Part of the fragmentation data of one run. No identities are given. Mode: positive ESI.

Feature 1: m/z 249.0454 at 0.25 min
<mz_values>72.082 86.993 101.008 111.004 113.008 119.019 120.021 121.018 125.013 129.004 130.003 131.017 133.020 139.024 141.002 143.018 144.019 145.013 147.012 148.016 149.014 153.004 155.019 157.028 161.029 165.024 171.011 173.029 185.023 189.024 198.114 203.036 216.121 249.045</mz_values>
<intensity_values>0.069 0.051 0.302 0.161 0.250 0.375 0.053 0.083 0.062 1.000 0.104 0.336 0.069 0.053 0.081 0.451 0.117 0.067 0.778 0.078 0.160 0.089 0.252 0.050 0.289 0.076 0.074 0.287 0.197 0.120 0.078 0.050 0.151 0.070</intensity_values>

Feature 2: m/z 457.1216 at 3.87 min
<mz_values>201.127 229.156 455.223</mz_values>
<intensity_values>0.335 0.756 1.000</intensity_values>

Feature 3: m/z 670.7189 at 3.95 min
<mz_values>126.055 155.082 233.149 256.127 369.216 387.222 471.110 540.010 622.028 623.029 624.033</mz_values>
<intensity_values>0.051 0.080 0.059 0.081 0.067 0.134 0.058 0.086 1.000 0.491 0.072</intensity_values>

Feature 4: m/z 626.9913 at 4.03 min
<mz_values>541.004 542.010 560.027 623.035 624.033 625.036</mz_values>
<intensity_values>0.046 0.128 0.048 0.182 1.000 0.174</intensity_values>

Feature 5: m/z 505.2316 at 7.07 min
<mz_values>124.937 155.011 170.980 195.003 227.002 245.016 313.275 323.192 335.260 336.263 459.183 460.192 477.200 505.231</mz_values>
<intensity_values>0.140 0.050 0.609 0.063 0.098 0.073 0.049 0.062 0.532 0.106 0.161 0.045 0.079 1.000</intensity_values>

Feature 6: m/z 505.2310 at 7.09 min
<mz_values>124.937 170.980 195.000 201.054 227.005 313.273 323.201 335.257 459.187 460.201 477.208 505.231</mz_values>
<intensity_values>0.128 0.406 0.046 0.054 0.075 0.083 0.094 0.302 0.208 0.045 0.055 1.000</intensity_values>

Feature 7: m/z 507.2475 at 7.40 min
<mz_values>124.939 127.015 170.978 216.986 227.005 263.236 325.214 337.274 338.281 461.210 462.198 479.215 507.246</mz_values>
<intensity_values>0.125 0.070 0.364 0.031 0.106 0.036 0.071 0.392 0.079 0.108 0.040 0.057 1.000</intensity_values>

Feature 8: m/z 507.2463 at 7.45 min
<mz_values>124.936 170.979 201.057 227.007 245.018 337.275 338.277 461.205 462.205 479.228 507.246</mz_values>
<intensity_values>0.130 0.422 0.026 0.080 0.040 0.407 0.084 0.099 0.031 0.033 1.000</intensity_values>

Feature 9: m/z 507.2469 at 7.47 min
<mz_values>124.936 170.979 201.054 227.008 263.231 325.211 337.274 338.279 461.203 462.207 507.247</mz_values>
<intensity_values>0.107 0.578 0.038 0.113 0.036 0.032 0.449 0.094 0.112 0.049 1.000</intensity_values>

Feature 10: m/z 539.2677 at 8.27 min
<mz_values>441.214 495.273 497.279 498.277 510.221 539.265</mz_values>
<intensity_values>0.056 0.057 0.143 0.064 0.050 1.000</intensity_values>

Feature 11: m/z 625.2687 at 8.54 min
<mz_values>477.989 540.006 558.017 622.029 623.031</mz_values>
<intensity_values>0.051 0.130 0.049 1.000 0.277</intensity_values>

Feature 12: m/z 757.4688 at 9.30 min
<mz_values>135.118 137.060 184.074 203.051 231.175 249.185 277.140 277.179 278.184 337.275 351.219 613.444 614.449 615.426 615.460 632.451</mz_values>
<intensity_values>0.053 0.238 0.115 0.051 0.058 0.179 0.062 1.000 0.239 0.109 0.134 0.920 0.290 0.064 0.086 0.065</intensity_values>

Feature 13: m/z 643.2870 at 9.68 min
<mz_values>148.999 184.889 519.352 519.402 643.291</mz_values>
<intensity_values>0.044 0.037 0.044 0.120 1.000</intensity_values>

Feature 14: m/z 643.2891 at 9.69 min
<mz_values>284.818 519.399 643.289</mz_values>
<intensity_values>0.058 0.123 1.000</intensity_values>

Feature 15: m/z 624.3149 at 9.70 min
<mz_values>540.006 621.307 622.029 622.312</mz_values>
<intensity_values>0.084 0.180 1.000 0.079</intensity_values>

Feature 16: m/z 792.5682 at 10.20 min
<mz_values>190.902 261.225 284.820 285.819 335.258 519.288 595.469</mz_values>
<intensity_values>0.392 0.202 0.342 0.195 1.000 0.521 0.240</intensity_values>

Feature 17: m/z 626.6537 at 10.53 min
<mz_values>190.900 477.991 478.992 541.007 542.014 559.025 622.026 623.032 624.035 625.036</mz_values>
<intensity_values>0.046 0.040 0.058 0.142 0.097 0.076 0.062 1.000 0.789 0.088</intensity_values>

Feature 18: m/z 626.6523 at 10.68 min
<mz_values>190.904 476.991 478.994 541.009 542.013 559.022 622.024 623.032 624.035 625.041</mz_values>
<intensity_values>0.098 0.062 0.073 0.154 0.053 0.052 0.046 1.000 0.700 0.059</intensity_values>

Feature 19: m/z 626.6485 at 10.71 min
<mz_values>190.902 477.987 541.009 542.015 623.033 624.034 625.041</mz_values>
<intensity_values>0.063 0.056 0.184 0.040 1.000 0.534 0.092</intensity_values>

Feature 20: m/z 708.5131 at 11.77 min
<mz_values>439.198 495.265 496.273 551.330 552.334 553.334 607.391 608.397 609.400 663.454 664.461 665.462</mz_values>
<intensity_values>0.072 0.486 0.168 0.893 0.406 0.065 1.000 0.384 0.085 0.791 0.406 0.091</intensity_values>

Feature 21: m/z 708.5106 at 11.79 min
<mz_values>203.050 216.919 439.199 440.210 495.267 496.269 551.328 552.334 553.332 607.391 608.393 609.400 663.454 664.460 665.460</mz_values>
<intensity_values>0.049 0.041 0.123 0.049 0.741 0.297 0.840 0.365 0.057 1.000 0.481 0.070 0.932 0.464 0.114</intensity_values>

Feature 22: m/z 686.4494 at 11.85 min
<mz_values>216.918 671.114 686.446</mz_values>
<intensity_values>0.092 0.045 1.000</intensity_values>

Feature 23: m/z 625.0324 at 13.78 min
<mz_values>540.006 622.029 623.032</mz_values>
<intensity_values>0.112 1.000 0.177</intensity_values>

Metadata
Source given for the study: food metagenome
Acquired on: maXis
Study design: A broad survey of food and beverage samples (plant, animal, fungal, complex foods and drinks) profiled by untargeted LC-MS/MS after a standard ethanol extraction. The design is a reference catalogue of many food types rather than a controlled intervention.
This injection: setting: solid material, frozen; food category: food_source_plant; extract: ethanol-water (19:1); material: Cucumber_raw; method: C18 reverse phase UHPLC, ESI positive, Bruker maXis impact HD
Data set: GFOP - Food - Beverage - Data set 1
Repository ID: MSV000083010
